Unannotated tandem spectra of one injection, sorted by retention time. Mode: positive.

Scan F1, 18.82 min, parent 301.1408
- ion 149.195: 11
- ion 175.173: 9
- ion 189.116: 14
- ion 203.174: 10
- ion 205.257: 7
- ion 217.137: 100
- ion 227.206: 8
- ion 231.210: 8
- ion 240.303: 8
- ion 241.161: 6
- ion 245.183: 19
- ion 255.244: 7
- ion 283.187: 73
- ion 284.231: 8

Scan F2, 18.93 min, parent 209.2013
- ion 139.129: 8
- ion 149.061: 71
- ion 153.159: 7
- ion 163.176: 8
- ion 167.061: 51
- ion 173.223: 5
- ion 191.137: 100

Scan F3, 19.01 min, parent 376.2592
- ion 113.102: 4
- ion 157.103: 7
- ion 209.234: 6
- ion 292.331: 6
- ion 293.254: 22
- ion 302.264: 10
- ion 316.288: 4
- ion 319.088: 4
- ion 320.366: 4
- ion 331.146: 6
- ion 341.071: 19
- ion 358.291: 40
- ion 359.268: 42
- ion 376.256: 100

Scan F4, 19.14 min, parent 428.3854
- ion 100.084: 32
- ion 117.091: 51
- ion 147.083: 36
- ion 165.091: 100
- ion 187.070: 28
- ion 218.937: 26
- ion 271.156: 50
- ion 299.186: 93
- ion 361.093: 26
- ion 392.314: 100

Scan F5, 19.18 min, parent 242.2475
- ion 113.099: 10
- ion 130.098: 5
- ion 179.207: 8
- ion 182.171: 7
- ion 184.166: 6
- ion 186.998: 6
- ion 196.183: 12
- ion 200.220: 21
- ion 206.206: 19
- ion 207.197: 99
- ion 224.190: 95
- ion 225.129: 100

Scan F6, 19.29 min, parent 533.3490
- ion 255.278: 21
- ion 307.374: 8
- ion 392.217: 92
- ion 421.389: 27
- ion 473.382: 23
- ion 474.220: 8
- ion 475.375: 27
- ion 476.675: 9
- ion 487.431: 8
- ion 498.306: 10
- ion 514.454: 7
- ion 515.434: 100
- ion 516.467: 32
- ion 524.625: 28

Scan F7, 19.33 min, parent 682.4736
- ion 255.238: 17
- ion 637.316: 27
- ion 664.480: 5
- ion 665.479: 100

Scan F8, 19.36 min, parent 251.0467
- ion 97.108: 5
- ion 109.125: 7
- ion 121.127: 4
- ion 125.117: 7
- ion 135.137: 6
- ion 149.195: 15
- ion 167.219: 15
- ion 177.222: 5
- ion 181.216: 7
- ion 193.246: 8
- ion 195.184: 6
- ion 209.160: 8
- ion 232.227: 4
- ion 233.234: 100

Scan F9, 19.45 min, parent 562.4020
- ion 283.288: 24
- ion 390.466: 6
- ion 475.262: 11
- ion 476.399: 9
- ion 504.498: 6
- ion 526.483: 6
- ion 527.436: 7
- ion 532.296: 5
- ion 543.597: 4
- ion 544.534: 18
- ion 545.508: 21
- ion 553.979: 100

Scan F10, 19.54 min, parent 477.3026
- ion 209.180: 4
- ion 269.278: 6
- ion 364.193: 6
- ion 365.261: 12
- ion 419.466: 8
- ion 420.312: 33
- ion 421.279: 100
- ion 459.469: 14
- ion 460.395: 5
- ion 469.018: 13

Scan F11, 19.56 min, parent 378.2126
- ion 95.085: 88
- ion 109.983: 47
- ion 118.918: 58
- ion 122.933: 48
- ion 123.080: 53
- ion 125.862: 48
- ion 134.092: 61
- ion 150.116: 52
- ion 256.177: 68
- ion 265.177: 75
- ion 266.170: 100
- ion 360.302: 79

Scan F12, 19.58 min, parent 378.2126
- ion 99.093: 8
- ion 113.142: 10
- ion 115.148: 11
- ion 123.144: 7
- ion 141.157: 8
- ion 191.115: 8
- ion 195.240: 13
- ion 196.240: 12
- ion 248.282: 17
- ion 294.258: 8
- ion 333.360: 16
- ion 343.286: 15
- ion 360.329: 100
- ion 361.305: 85

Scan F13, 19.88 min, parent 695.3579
- ion 171.168: 6
- ion 227.228: 11
- ion 283.284: 22
- ion 307.298: 7
- ion 310.322: 7
- ion 608.561: 9
- ion 635.581: 12
- ion 637.450: 7
- ion 639.847: 6
- ion 664.793: 13
- ion 677.659: 64
- ion 678.461: 62
- ion 686.449: 100
- ion 687.156: 27

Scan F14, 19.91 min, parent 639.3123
- ion 527.216: 4
- ion 582.330: 23
- ion 583.252: 100
- ion 611.360: 16

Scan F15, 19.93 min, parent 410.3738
- ion 173.209: 4
- ion 289.229: 5
- ion 326.991: 5
- ion 337.117: 5
- ion 350.340: 6
- ion 352.392: 53
- ion 364.413: 6
- ion 369.064: 15
- ion 374.393: 11
- ion 375.448: 4
- ion 392.372: 100
- ion 393.307: 51
- ion 401.908: 6

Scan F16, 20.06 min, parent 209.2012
- ion 123.129: 4
- ion 135.075: 5
- ion 139.185: 15
- ion 149.055: 100
- ion 151.194: 8
- ion 153.168: 7
- ion 167.066: 48
- ion 182.227: 10
- ion 191.086: 100

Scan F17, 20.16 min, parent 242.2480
- ion 116.150: 8
- ion 156.117: 6
- ion 165.156: 10
- ion 185.171: 6
- ion 206.178: 14
- ion 207.221: 95
- ion 210.182: 4
- ion 225.212: 100

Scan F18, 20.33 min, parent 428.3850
- ion 281.225: 7
- ion 285.129: 23
- ion 325.368: 38
- ion 341.158: 21
- ion 343.271: 7
- ion 351.377: 6
- ion 365.403: 20
- ion 372.283: 12
- ion 375.134: 6
- ion 382.461: 10
- ion 383.373: 26
- ion 393.285: 26
- ion 410.349: 67
- ion 411.320: 100

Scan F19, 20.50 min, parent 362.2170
- ion 123.122: 10
- ion 216.118: 8
- ion 232.038: 8
- ion 236.259: 12
- ion 304.336: 17
- ion 306.090: 12
- ion 307.135: 27
- ion 311.275: 9
- ion 316.310: 11
- ion 324.346: 10
- ion 327.233: 9
- ion 334.228: 13
- ion 344.287: 100
- ion 345.235: 65

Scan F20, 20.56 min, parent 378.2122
- ion 109.101: 65
- ion 204.955: 61
- ion 305.990: 58
- ion 331.406: 67
- ion 332.240: 69
- ion 360.291: 100
- ion 370.178: 67
- ion 371.669: 59

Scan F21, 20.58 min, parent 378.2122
- ion 113.119: 12
- ion 115.136: 9
- ion 123.105: 7
- ion 157.066: 8
- ion 195.177: 13
- ion 196.160: 10
- ion 234.240: 8
- ion 248.178: 7
- ion 305.334: 7
- ion 322.198: 11
- ion 333.327: 13
- ion 343.318: 10
- ion 360.355: 87
- ion 361.244: 100

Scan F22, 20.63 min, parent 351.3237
- ion 109.136: 13
- ion 123.133: 5
- ion 141.095: 4
- ion 149.135: 7
- ion 151.084: 16
- ion 163.194: 5
- ion 191.136: 13
- ion 193.231: 6
- ion 239.189: 37
- ion 293.364: 7
- ion 295.251: 9
- ion 333.281: 100
- ion 334.317: 9
- ion 335.373: 14

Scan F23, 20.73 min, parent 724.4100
- ion 364.292: 23
- ion 539.480: 33
- ion 615.392: 24
- ion 626.603: 36
- ion 635.571: 44
- ion 637.521: 23
- ion 638.456: 37
- ion 661.533: 38
- ion 689.541: 52
- ion 690.609: 34
- ion 694.377: 24
- ion 706.582: 96
- ion 707.597: 100
- ion 715.833: 52

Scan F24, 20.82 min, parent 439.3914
- ion 191.068: 4
- ion 317.352: 6
- ion 351.354: 5
- ion 376.411: 9
- ion 379.310: 5
- ion 383.242: 11
- ion 393.385: 7
- ion 403.298: 7
- ion 421.302: 100
- ion 422.324: 34

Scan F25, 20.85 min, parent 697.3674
- ion 102.127: 9
- ion 103.029: 6
- ion 123.115: 6
- ion 255.233: 10
- ion 269.252: 7
- ion 270.251: 9
- ion 337.058: 5
- ion 355.223: 39
- ion 369.182: 8
- ion 376.259: 10
- ion 611.325: 22
- ion 639.322: 100
- ion 664.907: 6
- ion 697.371: 65

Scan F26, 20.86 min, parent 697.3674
- ion 323.358: 5
- ion 565.346: 12
- ion 599.498: 7
- ion 610.675: 8
- ion 637.341: 10
- ion 639.416: 100
- ion 661.327: 4
- ion 679.631: 12
- ion 680.489: 8

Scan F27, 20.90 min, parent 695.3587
- ion 171.100: 5
- ion 227.209: 19
- ion 283.317: 16
- ion 284.328: 8
- ion 307.328: 7
- ion 308.381: 8
- ion 310.262: 9
- ion 311.284: 8
- ion 637.530: 5
- ion 639.306: 7
- ion 677.659: 52
- ion 678.525: 60
- ion 686.512: 100
- ion 687.141: 34

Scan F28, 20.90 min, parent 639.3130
- ion 181.026: 6
- ion 369.183: 37
- ion 377.092: 6
- ion 393.087: 4
- ion 394.090: 7
- ion 395.092: 6
- ion 433.154: 8
- ion 526.185: 13
- ion 527.188: 31
- ion 555.265: 5
- ion 582.247: 19
- ion 583.250: 100
- ion 611.327: 32
- ion 639.316: 26

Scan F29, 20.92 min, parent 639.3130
- ion 369.218: 5
- ion 582.427: 21
- ion 583.345: 100
- ion 611.434: 56

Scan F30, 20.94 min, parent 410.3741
- ion 280.269: 5
- ion 350.326: 9
- ion 352.363: 72
- ion 354.253: 13
- ion 363.430: 7
- ion 364.350: 6
- ion 365.449: 6
- ion 368.333: 5
- ion 369.237: 10
- ion 374.424: 9
- ion 375.404: 5
- ion 391.404: 8
- ion 392.329: 100
- ion 393.300: 34

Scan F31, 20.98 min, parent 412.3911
- ion 227.036: 10
- ion 239.159: 9
- ion 283.287: 13
- ion 352.437: 39
- ion 354.291: 13
- ion 356.359: 11
- ion 365.441: 9
- ion 366.313: 13
- ion 367.423: 11
- ion 370.201: 21
- ion 377.386: 11
- ion 394.371: 74
- ion 395.336: 100
- ion 403.472: 10

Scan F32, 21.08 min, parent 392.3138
- ion 220.176: 13
- ion 221.192: 21
- ion 222.274: 8
- ion 238.192: 6
- ion 249.210: 5
- ion 250.176: 41
- ion 261.298: 4
- ion 262.204: 50
- ion 264.210: 6
- ion 276.179: 9
- ion 337.092: 5
- ion 347.334: 11
- ion 374.347: 100
- ion 375.366: 11

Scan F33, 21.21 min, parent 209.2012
- ion 139.151: 8
- ion 149.019: 77
- ion 163.072: 6
- ion 167.071: 34
- ion 182.214: 5
- ion 191.065: 100

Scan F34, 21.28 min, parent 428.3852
- ion 309.260: 100
- ion 324.657: 5
- ion 340.995: 26
- ion 358.892: 5
- ion 365.293: 14
- ion 368.434: 5
- ion 369.330: 4
- ion 370.264: 4
- ion 372.268: 10
- ion 382.404: 7
- ion 383.245: 9
- ion 393.359: 8
- ion 410.277: 21
- ion 411.333: 33

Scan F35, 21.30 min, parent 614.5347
- ion 140.108: 5
- ion 460.491: 13
- ion 475.455: 35
- ion 501.582: 10
- ion 502.485: 100

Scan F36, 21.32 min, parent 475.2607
- ion 209.151: 11
- ion 289.063: 53
- ion 307.073: 39
- ion 321.276: 21
- ion 345.125: 100
- ion 363.136: 68
- ion 363.274: 42
- ion 401.188: 56
- ion 403.355: 5
- ion 419.198: 34
- ion 460.376: 7

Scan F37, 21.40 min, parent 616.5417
- ion 140.184: 4
- ion 461.472: 10
- ion 462.479: 5
- ion 475.513: 6
- ion 476.458: 27
- ion 477.465: 17
- ion 502.535: 27
- ion 503.498: 100
- ion 504.468: 61

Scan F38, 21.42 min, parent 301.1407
- ion 135.141: 8
- ion 149.047: 11
- ion 175.154: 14
- ion 189.146: 8
- ion 203.193: 13
- ion 213.159: 7
- ion 217.241: 16
- ion 231.177: 13
- ion 245.252: 18
- ion 255.095: 12
- ion 263.857: 8
- ion 273.290: 7
- ion 283.266: 100
- ion 284.321: 10

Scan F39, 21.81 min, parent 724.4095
- ion 284.273: 17
- ion 364.442: 33
- ion 466.266: 14
- ion 503.522: 15
- ion 637.468: 14
- ion 638.461: 20
- ion 661.536: 32
- ion 675.613: 26
- ion 689.183: 30
- ion 690.560: 18
- ion 705.575: 16
- ion 706.563: 100
- ion 707.633: 82
- ion 715.774: 19

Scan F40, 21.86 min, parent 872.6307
- ion 309.264: 59
- ion 353.283: 5
- ion 441.427: 5
- ion 687.672: 10
- ion 812.758: 7
- ion 854.986: 12
- ion 855.681: 100

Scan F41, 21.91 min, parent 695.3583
- ion 283.347: 10
- ion 284.254: 11
- ion 307.357: 16
- ion 308.299: 17
- ion 311.328: 24
- ion 460.477: 9
- ion 635.478: 12
- ion 637.443: 10
- ion 642.720: 8
- ion 660.157: 7
- ion 676.705: 9
- ion 677.597: 45
- ion 678.486: 100
- ion 686.938: 67

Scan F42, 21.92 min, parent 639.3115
- ion 369.183: 4
- ion 393.087: 4
- ion 394.090: 8
- ion 395.093: 7
- ion 526.184: 14
- ion 527.187: 31
- ion 582.247: 22
- ion 583.250: 100
- ion 639.313: 17

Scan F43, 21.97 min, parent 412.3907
- ion 227.178: 9
- ion 239.252: 12
- ion 283.215: 8
- ion 352.341: 100
- ion 354.374: 22
- ion 356.316: 25
- ion 364.441: 7
- ion 366.383: 14
- ion 367.350: 11
- ion 370.126: 21
- ion 376.400: 58
- ion 377.381: 14
- ion 394.340: 84
- ion 395.274: 72

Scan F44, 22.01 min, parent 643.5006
- ion 378.283: 6
- ion 445.341: 12
- ion 475.347: 5
- ion 490.481: 4
- ion 531.401: 100
- ion 557.449: 19
- ion 587.481: 4
- ion 613.562: 5

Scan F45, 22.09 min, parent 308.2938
- ion 83.042: 7
- ion 109.110: 14
- ion 123.110: 13
- ion 141.098: 7
- ion 151.127: 14
- ion 165.141: 15
- ion 179.218: 8
- ion 207.226: 9
- ion 233.297: 7
- ion 253.143: 11
- ion 267.245: 7
- ion 273.277: 27
- ion 277.321: 8
- ion 291.284: 100

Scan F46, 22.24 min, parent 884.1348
- ion 339.982: 21
- ion 510.075: 100
- ion 528.083: 25
- ion 854.247: 5
- ion 867.040: 12

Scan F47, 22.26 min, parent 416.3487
- ion 283.264: 100
- ion 297.279: 92
- ion 358.331: 5
- ion 398.305: 4

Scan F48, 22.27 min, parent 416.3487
- ion 123.162: 5
- ion 283.302: 96
- ion 297.301: 100
- ion 336.314: 32
- ion 353.360: 5
- ion 358.329: 16
- ion 360.392: 4
- ion 361.243: 13
- ion 371.359: 6
- ion 381.365: 14
- ion 398.398: 33
- ion 399.285: 55

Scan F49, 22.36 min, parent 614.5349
- ion 140.138: 5
- ion 460.487: 12
- ion 475.486: 28
- ion 501.704: 13
- ion 502.504: 100

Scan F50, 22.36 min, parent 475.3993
- ion 209.151: 1
- ion 289.063: 1
- ion 307.073: 2
- ion 321.277: 4
- ion 345.125: 6
- ion 363.136: 8
- ion 363.275: 12
- ion 401.188: 7
- ion 403.355: 1
- ion 419.199: 11
- ion 460.377: 3
- ion 475.400: 100

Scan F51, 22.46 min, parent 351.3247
- ion 109.101: 12
- ion 123.115: 8
- ion 127.102: 11
- ion 151.194: 16
- ion 165.152: 4
- ion 191.220: 13
- ion 239.211: 49
- ion 293.321: 17
- ion 295.210: 5
- ion 305.296: 4
- ion 315.307: 12
- ion 333.280: 100
- ion 334.295: 5

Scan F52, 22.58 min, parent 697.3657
- ion 283.356: 32
- ion 309.383: 29
- ion 323.333: 26
- ion 599.712: 22
- ion 610.591: 35
- ion 637.457: 66
- ion 638.422: 15
- ion 639.547: 42
- ion 661.440: 12
- ion 662.494: 12
- ion 678.695: 13
- ion 679.636: 70
- ion 680.574: 100
- ion 688.888: 20

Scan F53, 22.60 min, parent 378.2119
- ion 99.018: 9
- ion 113.026: 12
- ion 123.130: 12
- ion 141.174: 13
- ion 157.041: 13
- ion 179.218: 10
- ion 248.282: 10
- ion 305.183: 40
- ion 318.291: 11
- ion 322.324: 38
- ion 332.384: 14
- ion 343.270: 18
- ion 360.303: 100
- ion 361.220: 54

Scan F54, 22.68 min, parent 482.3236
- ion 341.330: 36
- ion 464.347: 100
- ion 465.373: 13

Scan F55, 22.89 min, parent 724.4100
- ion 310.308: 50
- ion 364.197: 37
- ion 626.771: 21
- ion 637.253: 31
- ion 638.473: 32
- ion 648.697: 23
- ion 661.581: 26
- ion 665.555: 25
- ion 666.539: 30
- ion 688.687: 22
- ion 705.870: 34
- ion 706.659: 81
- ion 707.684: 100
- ion 715.770: 30

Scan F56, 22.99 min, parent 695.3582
- ion 309.287: 5
- ion 311.331: 17
- ion 475.365: 5
- ion 506.432: 4
- ion 635.592: 43
- ion 637.533: 6
- ion 639.368: 19
- ion 665.562: 5
- ion 677.716: 21
- ion 678.588: 100
- ion 687.017: 36

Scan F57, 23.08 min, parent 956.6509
- ion 227.194: 4
- ion 309.312: 66
- ion 896.709: 11
- ion 939.143: 13
- ion 939.775: 100

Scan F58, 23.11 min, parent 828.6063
- ion 309.304: 69
- ion 353.304: 6
- ion 441.291: 4
- ion 768.610: 5
- ion 811.047: 11
- ion 811.780: 100

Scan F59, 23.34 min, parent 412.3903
- ion 130.061: 48
- ion 141.045: 8
- ion 239.288: 13
- ion 269.290: 8
- ion 283.286: 14
- ion 352.429: 13
- ion 355.294: 9
- ion 356.292: 29
- ion 366.323: 12
- ion 367.420: 14
- ion 370.374: 9
- ion 376.403: 61
- ion 394.335: 100
- ion 395.404: 73

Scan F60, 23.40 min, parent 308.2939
- ion 123.059: 7
- ion 137.101: 8
- ion 151.137: 9
- ion 165.145: 19
- ion 179.153: 8
- ion 183.131: 11
- ion 193.224: 6
- ion 197.131: 6
- ion 207.185: 10
- ion 225.116: 10
- ion 253.161: 6
- ion 263.270: 13
- ion 273.248: 20
- ion 291.245: 100

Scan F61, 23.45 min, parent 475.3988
- ion 209.224: 4
- ion 321.243: 22
- ion 363.295: 87
- ion 364.293: 9
- ion 403.416: 8
- ion 419.237: 100
- ion 457.483: 6
- ion 460.406: 18
- ion 461.498: 5

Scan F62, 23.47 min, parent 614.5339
- ion 140.125: 4
- ion 460.467: 11
- ion 475.456: 27
- ion 501.525: 10
- ion 502.464: 100
- ion 503.478: 12
- ion 596.528: 22
- ion 597.525: 11

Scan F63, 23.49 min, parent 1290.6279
- ion 291.251: 36
- ion 309.348: 50
- ion 535.840: 60
- ion 659.359: 86
- ion 860.696: 51
- ion 921.412: 34
- ion 932.600: 59
- ion 959.457: 35
- ion 972.021: 100
- ion 1188.430: 41
- ion 1200.775: 51
- ion 1205.561: 38
- ion 1234.132: 39
- ion 1247.026: 40

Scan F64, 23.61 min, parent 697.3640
- ion 133.086: 12
- ion 309.279: 100
- ion 310.282: 59

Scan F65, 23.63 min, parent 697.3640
- ion 309.336: 48
- ion 310.313: 27
- ion 610.585: 5
- ion 637.341: 21
- ion 638.407: 5
- ion 678.846: 7
- ion 679.619: 80
- ion 680.605: 100

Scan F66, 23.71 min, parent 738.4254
- ion 283.169: 13
- ion 309.321: 13
- ion 310.288: 7
- ion 311.352: 8
- ion 637.354: 5
- ion 693.693: 6
- ion 703.475: 4
- ion 720.614: 18
- ion 721.578: 100

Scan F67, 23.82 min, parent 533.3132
- ion 377.404: 10
- ion 392.424: 14
- ion 419.404: 17
- ion 420.311: 54
- ion 421.412: 21
- ion 473.386: 13
- ion 475.086: 14
- ion 497.484: 15
- ion 498.386: 9
- ion 502.845: 8
- ion 514.549: 9
- ion 515.427: 100
- ion 516.442: 19
- ion 524.736: 7

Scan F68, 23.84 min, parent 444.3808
- ion 285.152: 9
- ion 318.293: 34
- ion 325.359: 30
- ion 360.309: 9
- ion 385.251: 10
- ion 386.447: 12
- ion 388.363: 42
- ion 399.393: 10
- ion 408.464: 10
- ion 409.434: 21
- ion 426.433: 90
- ion 427.342: 100
- ion 435.385: 10
- ion 444.384: 20

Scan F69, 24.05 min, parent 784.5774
- ion 309.298: 56
- ion 724.588: 13
- ion 767.562: 100

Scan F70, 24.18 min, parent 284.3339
- ion 248.246: 1
- ion 249.249: 1
- ion 266.257: 1
- ion 267.260: 1
- ion 284.331: 100

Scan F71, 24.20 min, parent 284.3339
- ion 199.210: 7
- ion 200.169: 8
- ion 214.225: 5
- ion 248.256: 28
- ion 266.292: 100
- ion 267.309: 77

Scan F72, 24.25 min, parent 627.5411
- ion 242.287: 6
- ion 269.225: 7
- ion 283.311: 7
- ion 284.250: 9
- ion 339.299: 8
- ion 341.337: 99
- ion 515.475: 6
- ion 609.584: 18
- ion 610.403: 100
- ion 627.549: 7

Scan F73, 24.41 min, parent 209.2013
- ion 139.149: 5
- ion 149.026: 53
- ion 166.172: 4
- ion 167.150: 22
- ion 173.190: 41
- ion 191.098: 100
- ion 192.158: 6

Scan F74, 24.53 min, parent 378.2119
- ion 109.101: 54
- ion 136.075: 88
- ion 137.096: 48
- ion 137.133: 41
- ion 154.123: 46
- ion 207.070: 36
- ion 212.183: 33
- ion 236.209: 34
- ion 240.750: 37
- ion 322.203: 100
- ion 324.921: 34
- ion 335.032: 32
- ion 350.345: 71
- ion 360.324: 86

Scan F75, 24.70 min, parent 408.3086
- ion 220.202: 13
- ion 221.197: 67
- ion 222.190: 16
- ion 248.177: 8
- ion 249.180: 27
- ion 250.170: 73
- ion 266.222: 51
- ion 350.404: 8
- ion 352.348: 8
- ion 362.305: 47
- ion 363.241: 37
- ion 389.430: 11
- ion 390.382: 61
- ion 391.362: 100

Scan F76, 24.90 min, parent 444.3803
- ion 188.087: 12
- ion 223.012: 8
- ion 224.227: 10
- ion 257.286: 13
- ion 318.130: 25
- ion 328.380: 13
- ion 365.255: 9
- ion 384.360: 10
- ion 386.362: 10
- ion 388.330: 30
- ion 399.442: 13
- ion 409.415: 11
- ion 426.331: 100
- ion 427.358: 77

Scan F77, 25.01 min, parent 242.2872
- ion 57.017: 44
- ion 130.060: 7
- ion 143.153: 42
- ion 168.091: 7
- ion 200.250: 10
- ion 206.239: 23
- ion 207.238: 62
- ion 214.196: 9
- ion 224.267: 51
- ion 225.153: 100
- ion 226.137: 8

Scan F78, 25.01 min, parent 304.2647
- ion 91.054: 1
- ion 94.883: 1
- ion 137.947: 1
- ion 149.060: 2
- ion 150.064: 1
- ion 191.107: 1
- ion 192.110: 1
- ion 201.128: 2
- ion 202.132: 1
- ion 212.237: 1
- ion 218.044: 1
- ion 248.173: 1
- ion 286.251: 2
- ion 304.261: 100

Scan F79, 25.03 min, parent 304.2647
- ion 83.055: 6
- ion 101.081: 7
- ion 135.079: 12
- ion 136.120: 7
- ion 150.028: 6
- ion 165.194: 6
- ion 192.153: 7
- ion 217.164: 6
- ion 220.260: 8
- ion 229.120: 6
- ion 234.161: 7
- ion 269.014: 19
- ion 286.185: 100
- ion 287.168: 47

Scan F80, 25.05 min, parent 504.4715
- ion 140.140: 6
- ion 141.100: 4
- ion 363.365: 14
- ion 364.331: 41
- ion 365.363: 17
- ion 390.377: 35
- ion 391.372: 100
- ion 392.328: 35
- ion 459.252: 7
- ion 486.330: 4

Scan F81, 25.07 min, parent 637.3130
- ion 147.117: 7
- ion 165.031: 5
- ion 239.047: 4
- ion 271.206: 3
- ion 309.280: 3
- ion 310.283: 3
- ion 337.024: 14
- ion 353.189: 10
- ion 393.087: 22
- ion 449.149: 37
- ion 469.118: 4
- ion 525.178: 11
- ion 581.242: 46
- ion 637.306: 100

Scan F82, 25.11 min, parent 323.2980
- ion 137.183: 9
- ion 169.107: 10
- ion 183.117: 11
- ion 197.121: 10
- ion 207.175: 9
- ion 211.155: 12
- ion 225.154: 12
- ion 239.153: 17
- ion 249.228: 11
- ion 253.267: 11
- ion 267.184: 14
- ion 277.282: 29
- ion 287.281: 17
- ion 305.250: 100

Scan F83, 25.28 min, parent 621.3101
- ion 565.296: 100
- ion 566.306: 16
- ion 612.215: 5

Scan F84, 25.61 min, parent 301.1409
- ion 123.126: 11
- ion 135.129: 19
- ion 149.119: 21
- ion 163.185: 11
- ion 203.179: 15
- ion 205.122: 12
- ion 217.235: 29
- ion 231.236: 42
- ion 239.281: 30
- ion 241.064: 13
- ion 245.173: 52
- ion 257.300: 49
- ion 271.307: 27
- ion 283.270: 100

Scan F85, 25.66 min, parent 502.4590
- ion 140.105: 9
- ion 251.286: 4
- ion 363.341: 48
- ion 389.445: 9
- ion 390.355: 100
- ion 485.323: 5

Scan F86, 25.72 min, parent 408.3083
- ion 220.191: 19
- ion 221.166: 99
- ion 222.201: 21
- ion 249.176: 31
- ion 250.130: 100
- ion 266.166: 75
- ion 294.055: 12
- ion 352.387: 11
- ion 362.386: 77
- ion 363.273: 25
- ion 372.406: 14
- ion 389.407: 23
- ion 390.342: 98
- ion 391.372: 30

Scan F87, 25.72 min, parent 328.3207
- ion 95.086: 11
- ion 97.101: 14
- ion 109.101: 13
- ion 156.174: 10
- ion 212.238: 12
- ion 254.284: 8
- ion 267.269: 31
- ion 268.300: 61
- ion 282.317: 7
- ion 286.311: 13
- ion 298.311: 14
- ion 310.311: 100
- ion 311.294: 39
- ion 328.323: 80

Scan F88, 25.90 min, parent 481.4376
- ion 151.177: 5
- ion 393.437: 10
- ion 417.489: 9
- ion 421.407: 11
- ion 423.400: 15
- ion 425.347: 4
- ion 435.427: 18
- ion 445.378: 18
- ion 449.372: 6
- ion 463.406: 100
- ion 464.486: 38

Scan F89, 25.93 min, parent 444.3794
- ion 148.173: 9
- ion 206.166: 10
- ion 223.213: 10
- ion 224.254: 28
- ion 271.284: 10
- ion 318.361: 12
- ion 345.302: 17
- ion 371.423: 10
- ion 388.378: 28
- ion 389.310: 12
- ion 393.753: 25
- ion 409.291: 14
- ion 426.413: 100
- ion 427.409: 70

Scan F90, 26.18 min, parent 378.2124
- ion 123.081: 37
- ion 123.117: 60
- ion 150.928: 38
- ion 319.299: 100
- ion 322.204: 45
- ion 355.089: 38
- ion 360.326: 90

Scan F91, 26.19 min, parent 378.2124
- ion 97.089: 11
- ion 113.117: 11
- ion 115.105: 10
- ion 141.129: 11
- ion 157.174: 11
- ion 234.091: 11
- ion 248.176: 13
- ion 251.987: 9
- ion 319.384: 29
- ion 321.129: 12
- ion 322.311: 13
- ion 334.286: 10
- ion 360.208: 100
- ion 361.350: 69

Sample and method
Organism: Homo sapiens
MS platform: LTQ Orbitrap Velos
Method: lipidomics, positive mode, HSS T3 column, LTQ Orbitrap Velos
Time: 0 h
Extract: MPLEx chloroform phase (lipids)
Treatment: mock infection
Material: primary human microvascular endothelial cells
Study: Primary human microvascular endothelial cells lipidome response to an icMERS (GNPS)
